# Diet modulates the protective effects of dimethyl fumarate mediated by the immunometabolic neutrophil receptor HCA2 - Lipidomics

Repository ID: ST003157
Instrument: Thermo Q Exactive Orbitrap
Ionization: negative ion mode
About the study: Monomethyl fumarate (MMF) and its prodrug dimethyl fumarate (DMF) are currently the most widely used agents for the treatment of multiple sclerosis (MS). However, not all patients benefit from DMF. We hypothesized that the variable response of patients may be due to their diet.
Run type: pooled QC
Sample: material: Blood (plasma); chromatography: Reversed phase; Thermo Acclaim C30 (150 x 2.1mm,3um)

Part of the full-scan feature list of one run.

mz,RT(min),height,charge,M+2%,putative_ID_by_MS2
847.5830,11.17,5.0e5,1,-,
771.5178,11.17,4.2e5,1,-,
898.5802,11.22,1.3e7,1,16,
1684.1723,11.22,6.6e6,1,57,
844.6071,11.22,2.7e6,1,15,PC 36:2; C44H84NO8P [M+CH3COO]-
2469.7521,11.22,2.3e6,1,-,
820.5640,11.22,1.9e6,1,38,
830.5276,11.22,1.2e6,1,-,
2537.7360,11.22,1.0e6,1,-,
976.5260,11.22,4.2e5,1,49,
1752.1585,11.27,2.7e6,1,59,
912.5946,11.27,5.4e5,1,-,C47H88NNaO12P-
2605.7252,11.27,4.7e5,1,-,
581.5262,11.27,4.2e5,-,-,
766.5405,11.32,6.2e6,1,14,
1820.1455,11.32,1.3e6,1,56,
1552.1331,11.32,6.4e5,1,-,
966.5681,11.37,4.2e6,1,18,
834.5665,11.37,1.3e6,1,17,
1888.1326,11.37,6.5e5,1,65,
834.5276,11.37,5.0e5,1,-,
1034.5569,11.42,2.3e6,1,16,
863.5664,11.42,2.1e6,1,13,PI 36:1; C45H85O13P [M-H]-
1102.5443,11.42,1.3e6,1,17,
1466.8749,11.42,5.3e5,1,32,
1956.1218,11.42,3.9e5,1,60,
1170.5326,11.46,7.4e5,1,20,
808.5532,11.49,2.6e6,1,15,
471.3856,11.52,1.5e6,1,6,
1238.5183,11.52,4.2e5,1,22,
742.5425,11.65,3.4e6,1,-,
840.6153,11.65,6.9e5,1,11,
810.5300,11.65,6.3e5,1,14,
866.6306,11.69,4.2e5,1,-,
1152.5613,11.73,6.2e5,1,19,
880.6100,11.75,1.8e7,1,18,
948.5975,11.75,2.8e6,1,18,
818.5949,11.75,1.8e6,1,71,
1016.5857,11.75,1.5e6,1,19,
1084.5731,11.75,9.3e5,1,21,
1692.2193,11.75,4.1e5,1,60,
856.6105,11.81,2.4e7,1,15,PC 38:3; C46H86NO8P [M+HCOO]-
924.5980,11.81,3.3e6,1,16,
796.5886,11.81,1.9e6,1,13,C45H84NO8P [M-H]-
992.5857,11.81,1.8e6,1,19,
774.5468,11.81,1.7e6,1,15,
1060.5738,11.81,1.1e6,1,20,
1128.5613,11.81,6.8e5,1,23,
864.6144,11.81,3.9e5,1,-,
1668.2170,11.81,3.9e5,1,45,
784.5530,11.86,6.8e5,1,13,
1196.5493,11.86,4.5e5,1,23,
810.5689,11.93,1.1e6,1,15,
764.5853,11.98,7.3e5,1,12,
790.6018,12.04,1.7e6,1,12,
868.6124,12.09,1.0e6,1,-,C47H86NO8P [M+HCOO]-
889.5881,12.20,5.9e5,1,15,
776.5661,12.27,7.6e5,1,15,
786.5708,12.30,4.1e5,1,-,
1480.8947,12.43,1.2e7,1,38,
750.5479,12.43,1.9e6,1,13,
1548.8813,12.43,1.8e6,1,40,
840.6167,12.43,1.2e6,1,13,
802.5645,12.43,6.6e5,1,-,
1616.8684,12.43,6.6e5,1,51,
912.5992,12.43,5.0e5,1,-,
818.5361,12.43,3.9e5,1,12,
844.6115,12.48,3.0e6,1,15,PC 37:2; C45H86NO8P [M+HCOO]-
882.6268,12.48,2.1e6,1,17,
856.6112,12.51,1.0e7,1,-,C46H86NO8P [M+HCOO]-
924.5991,12.51,1.7e6,1,-,
992.5867,12.51,1.1e6,1,-,
796.5896,12.51,8.3e5,1,-,C45H83NO8P-
1060.5744,12.51,7.9e5,1,21,
1128.5623,12.51,5.2e5,1,20,
829.6483,12.66,1.4e6,1,14,
1454.8786,12.70,6.8e6,1,38,
1522.8659,12.70,1.1e6,1,38,
1590.8526,12.70,4.7e5,1,39,
806.5943,12.80,3.5e6,1,13,
803.6309,12.80,8.6e5,1,15,
874.5815,12.80,4.5e5,1,17,
746.5727,12.80,4.4e5,1,10,
726.5465,12.84,5.3e5,1,11,C41H78NO7P [M-H]-
816.6153,12.84,5.2e5,1,13,
752.5614,12.87,1.0e6,1,12,
1105.5619,12.91,8.0e5,1,11,
890.5680,12.91,5.2e5,1,40,
832.6924,12.91,4.2e5,1,-,
832.6091,12.96,7.1e7,1,14,
855.6605,12.96,9.1e6,1,14,SM 42:3;O2; C47H91N2O6P [M+HCOO]-
900.5963,12.96,8.4e6,1,16,
772.5870,12.96,6.9e6,1,13,C43H84NO8P [M-H]-
968.5837,12.96,4.3e6,1,15,
1620.2145,12.96,2.6e6,1,50,
1036.5716,12.96,2.5e6,1,18,
1688.2034,12.96,2.0e6,1,51,
1756.1902,12.96,1.5e6,1,55,
795.6387,12.96,1.1e6,1,14,
1824.1768,12.96,9.6e5,1,56,
822.5805,12.96,8.6e5,1,41,
846.6230,12.96,7.8e5,1,15,C46H89NO10P-
1892.1635,12.96,6.5e5,1,61,
1643.2691,12.96,6.4e5,1,53,
1711.2560,12.96,5.2e5,1,59,
958.5559,12.96,4.3e5,1,44,
1779.2427,12.96,4.0e5,1,54,
923.6488,13.01,1.4e6,1,19,
991.6360,13.01,6.7e5,1,20,
1104.5587,13.06,1.4e6,-,-,
572.4327,13.06,1.0e6,1,-,
1172.5463,13.10,9.0e5,1,21,
1240.5327,13.10,5.5e5,1,24,
860.5842,13.21,4.8e5,1,18,
728.5631,13.24,3.9e5,1,14,
800.6305,13.27,4.3e5,1,14,
858.6272,13.30,2.4e6,1,15,C47H89NO10P-
829.6491,13.30,1.2e6,1,14,
882.6276,13.30,4.9e5,1,26,
926.6157,13.30,4.5e5,1,16,
852.6634,13.49,5.8e5,1,16,C49H90NO10-
862.6027,13.68,4.2e5,1,17,
836.5866,13.80,7.3e5,1,-,
1468.8970,13.89,3.2e6,1,38,
843.6656,13.89,9.9e5,1,15,
1536.8840,13.89,5.8e5,1,41,
842.6776,13.89,4.3e5,-,-,
846.6289,14.24,4.8e5,1,14,
838.6026,14.27,8.6e5,1,15,
529.4649,14.44,1.2e7,1,8,
675.3963,14.44,8.2e5,1,11,
588.9008,14.44,5.2e5,1,5,
520.9132,14.44,4.0e5,1,4,
665.3678,14.47,1.5e6,1,34,
655.3389,14.47,6.8e5,1,64,
843.6657,14.54,6.9e5,1,14,
804.5972,14.61,4.3e5,1,17,
778.5780,14.75,7.4e5,1,-,
857.6767,14.83,3.6e7,1,17,C48H94N2O8P-
1061.6393,14.83,2.0e6,1,18,
1265.6001,14.83,5.7e5,1,21,
1738.3380,14.83,5.6e5,1,61,
847.6477,14.83,4.9e5,1,41,
868.6448,14.83,4.9e5,1,22,
1806.3259,14.83,4.8e5,1,68,
915.6354,14.83,4.1e5,1,42,
1482.9052,14.87,8.9e6,1,39,
925.6643,14.87,6.6e6,1,17,
797.6541,14.87,4.2e6,1,16,
993.6516,14.87,3.4e6,1,19,
1129.6262,14.87,1.2e6,1,25,
1550.8925,14.87,1.1e6,1,47,
1197.6137,14.87,8.3e5,1,28,
1670.3523,14.87,5.7e5,1,64,
1618.8786,14.87,4.6e5,1,34,
1874.3123,14.87,4.4e5,1,59,
871.6933,14.87,4.1e5,1,19,
666.5131,14.96,5.0e5,1,-,
860.6405,15.03,8.7e5,1,16,PC 38:1; C46H90NO8P [M+HCOO]-
834.6247,15.05,8.6e5,1,15,
831.6617,15.10,7.5e6,1,14,
899.6492,15.10,1.5e6,1,15,
771.6393,15.10,1.1e6,1,14,
780.5927,15.10,1.0e6,1,15,C45H84NO7P [M-H]-
967.6366,15.10,9.0e5,1,18,
1035.6241,15.10,6.5e5,1,18,
1103.6112,15.10,4.7e5,1,19,
854.6748,15.20,6.4e6,1,16,C49H92NO10-
808.6690,15.20,2.9e6,1,15,C48H91NO8 [M-H]-
844.6458,15.23,1.6e6,1,35,
922.6624,15.23,1.1e6,1,17,
871.6640,15.23,6.6e5,1,17,
527.4478,15.26,1.2e6,1,6,
828.6606,15.42,3.4e6,1,15,
782.6544,15.42,1.9e6,1,14,C46H88NO8-
818.6319,15.42,8.8e5,1,40,
896.6476,15.42,5.8e5,1,16,
859.6893,15.58,6.6e5,1,-,
527.4478,15.64,3.2e7,1,8,
664.6274,15.71,4.8e5,1,11,
638.6128,15.91,6.6e5,1,10,
684.6185,15.91,4.5e5,1,12,C41H82NO6-
785.6564,16.01,5.7e5,1,13,
1049.6423,16.01,4.7e5,1,17,
845.6793,16.04,4.2e6,1,15,C46H93N2O6P [M+HCOO]-
913.6671,16.04,1.0e6,1,15,
981.6547,16.04,5.8e5,1,18,
842.6773,16.22,1.8e6,1,17,C48H92NO10-
796.6714,16.22,8.3e5,1,15,C47H91NO8 [M-H]-
832.6499,16.22,4.6e5,1,39,
692.6229,16.50,2.6e6,1,12,C43H82NO5-
646.6171,16.50,1.8e6,1,11,C42H80NO3-
682.5941,16.50,1.1e6,1,34,
709.6131,16.50,9.4e5,1,12,
652.6273,16.66,5.4e5,1,13,
698.6329,16.66,3.9e5,1,12,
666.6062,16.69,1.3e6,1,12,
620.6002,16.69,9.4e5,1,10,
656.5774,16.69,4.6e5,1,35,
859.6932,16.78,9.4e6,1,16,SM 42:1;O2; C47H95N2O6P [M+HCOO]-
